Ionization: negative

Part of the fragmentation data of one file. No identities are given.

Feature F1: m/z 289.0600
97.038  999
105.015  749
59.009  500
160.039  500
61.984  250
113.031  250
122.032  250
137.066  250
143.033  250
151.040  250
187.982  250
229.171  250

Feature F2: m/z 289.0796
61.984  999
59.009  175
58.990  35
89.022  35
110.032  35
151.119  35
198.030  35
216.921  35
227.016  35
227.196  35
229.177  35

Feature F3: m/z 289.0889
126.904  999
289.091  927
246.032  910
59.013  302
79.954  230
116.904  230
227.202  230
61.983  153
154.947  153
228.201  153
229.188  153
44.993  77
85.027  77
115.029  77
116.919  77
160.037  77
169.999  77
173.051  77
180.988  77
182.065  77
217.042  77
219.064  77
225.126  77
229.211  77
245.052  77
252.855  77
274.059  77

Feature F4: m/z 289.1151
88.038  999
201.088  380
115.084  352
159.077  213
59.011  75
112.037  56
157.096  56
87.014  38
130.085  38
87.048  19
103.023  19
129.070  19
160.036  19

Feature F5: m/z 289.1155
88.036  999
115.084  409
201.087  396
159.074  162
59.011  79
87.020  70
112.037  70
157.094  57
160.039  57
85.997  29
139.087  29
157.105  29
204.032  29
229.186  29
58.026  13
86.997  13
98.057  13
99.003  13
125.094  13
129.060  13
180.941  13
229.203  13

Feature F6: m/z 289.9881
205.031  999
161.040  666
246.000  666
246.017  333

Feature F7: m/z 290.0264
59.010  999
61.987  999
150.059  666
199.047  666
246.035  666
84.007  333
91.053  333
129.017  333
135.024  333
135.997  333
136.021  333
151.993  333
160.036  333
165.987  333
180.078  333
194.045  333
230.186  333

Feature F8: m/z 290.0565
61.989  999
41.995  964
246.039  341
290.059  324
59.009  170
127.014  170
140.044  170
45.991  113
55.027  113
107.008  113
174.014  113
185.000  113
190.047  113
263.042  113
111.019  57
142.061  57
202.042  57
208.975  57
227.016  57
262.048  57

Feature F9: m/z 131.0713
69.031  999
85.065  531
68.993  109
41.003  23
43.016  23
72.989  23
83.048  23
51.021  17
58.991  17
67.015  17
131.070  17
40.998  12
41.996  12
44.992  12

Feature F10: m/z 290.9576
157.098  999
88.035  737
78.957  542
159.111  435
59.010  328
72.990  328
171.071  262
200.947  262
201.088  262
226.951  262
247.013  262
86.021  199
143.076  199
187.073  199
189.089  199
215.065  199
75.005  133
100.036  133
103.003  133
129.063  133
131.083  133
132.029  133
141.101  133
145.092  133
174.943  133
185.088  133
226.936  133
273.063  133
41.994  66
42.997  66
74.021  66
114.052  66
115.051  66
156.936  66
198.951  66
200.953  66

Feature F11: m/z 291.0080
59.010  999
44.995  461
127.001  229
141.011  116

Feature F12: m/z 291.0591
61.984  999
164.068  999
137.026  666
233.158  666
59.008  333
93.029  333
99.001  333
112.010  333
147.042  333
153.051  333

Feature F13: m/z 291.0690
103.000  999
158.910  666
59.009  333

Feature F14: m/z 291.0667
99.006  999
247.021  855
167.069  692
211.061  672
141.091  547
123.080  451
229.069  351
72.988  288
99.043  274
111.005  264
149.056  230
73.025  197
111.042  197
255.048  154
111.078  144
155.068  135
191.033  130
219.025  115
185.082  106
59.014  96
143.032  86
96.967  82
55.020  72
78.953  72
116.927  72
121.061  72
137.057  72
155.033  72
193.047  72
199.056  72
273.061  72
173.046  58
198.953  58
200.947  58
81.031  43
113.095  43

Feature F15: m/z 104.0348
74.021  999
42.001  97
56.013  97
58.997  97
40.017  48
42.996  48
72.006  48

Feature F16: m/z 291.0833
96.957  999
78.958  207
247.024  207
158.903  138
200.951  138
254.963  138
59.008  69
72.984  69
78.962  69
79.954  69
88.034  69
102.997  69
132.027  69
158.921  69
159.112  69
174.010  69
191.029  69
200.939  69
215.058  69
247.037  69

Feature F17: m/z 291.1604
79.955  999
80.962  81
277.187  11

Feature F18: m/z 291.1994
79.955  999
291.197  819
80.962  81
277.187  11

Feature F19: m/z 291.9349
78.957  999
158.913  803
135.980  489
216.898  326
61.986  195
172.023  130
59.011  65
116.923  65
131.079  65
138.916  65
195.055  65
216.911  65
248.024  65
273.918  65

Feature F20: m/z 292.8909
274.877  999
96.958  987
59.011  571
44.994  284
147.047  284
165.054  284
232.915  284
180.064  144
193.082  144
221.154  144
233.181  144

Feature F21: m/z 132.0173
46.993  999
65.011  999
41.997  692
59.009  307
61.983  307
68.995  307
69.997  307
99.921  307

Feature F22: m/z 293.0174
89.031  999
59.009  249
132.035  249
100.930  126
116.927  126
164.063  126
220.133  126
221.144  126

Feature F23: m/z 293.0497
173.022  999
221.152  497
59.011  301
42.997  201
220.146  201
236.098  201
274.884  201
129.015  100
135.977  100
158.905  100
160.903  100
232.918  100

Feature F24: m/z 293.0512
135.028  999
92.022  226
221.159  45
220.144  24
236.104  21
59.010  11
65.012  11
96.955  11

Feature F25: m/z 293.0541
221.154  999
125.034  887
96.956  747
220.142  735
148.044  627
236.102  556
149.051  539
61.985  532
147.040  527
165.058  356
166.055  356
167.056  284
274.877  284
103.053  216
104.054  216
59.010  144
77.035  144
119.047  144
120.056  144
121.056  144
191.050  144
192.105  144
41.995  72
44.995  72
71.009  72
72.988  72
80.960  72
91.049  72
101.036  72
101.060  72
105.056  72
120.047  72
121.021  72
127.033  72
137.883  72
167.071  72

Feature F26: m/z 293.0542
221.151  999
125.029  876
96.955  712
147.044  456
220.144  456
59.010  364
236.102  364
274.878  364
104.055  277
149.056  277
166.061  277
167.060  277
192.115  277
61.985  184
71.011  184
103.050  184
105.058  184
121.027  184
145.080  184
148.042  184
165.051  184
167.055  184
220.159  184
41.994  92
74.994  92
99.005  92
119.037  92
120.049  92
147.015  92
166.050  92
187.000  92
193.028  92
214.907  92
218.088  92
232.918  92
249.062  92

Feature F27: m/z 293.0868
220.146  999
274.882  855
221.155  746
59.011  541
236.105  541
160.914  433
178.058  433
232.921  433
71.013  325
158.911  325
78.953  217
96.955  217
119.017  217
214.907  217
130.030  108
159.906  108
160.903  108
176.923  108
177.091  108
178.020  108
192.113  108
196.891  108
218.099  108
231.078  108
274.006  108

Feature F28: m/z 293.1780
96.957  999
293.180  599
221.150  50
274.881  29
220.147  27
236.099  22
79.954  13

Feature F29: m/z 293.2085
130.082  999
221.153  139
158.909  105
160.907  105
192.115  105
220.148  105
236.098  105
59.011  70
88.038  70
274.882  70
201.089  35
205.119  35
232.916  35
232.933  35
233.179  35

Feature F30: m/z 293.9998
59.010  999
160.039  999
250.010  999
182.018  506
222.153  506
233.002  506
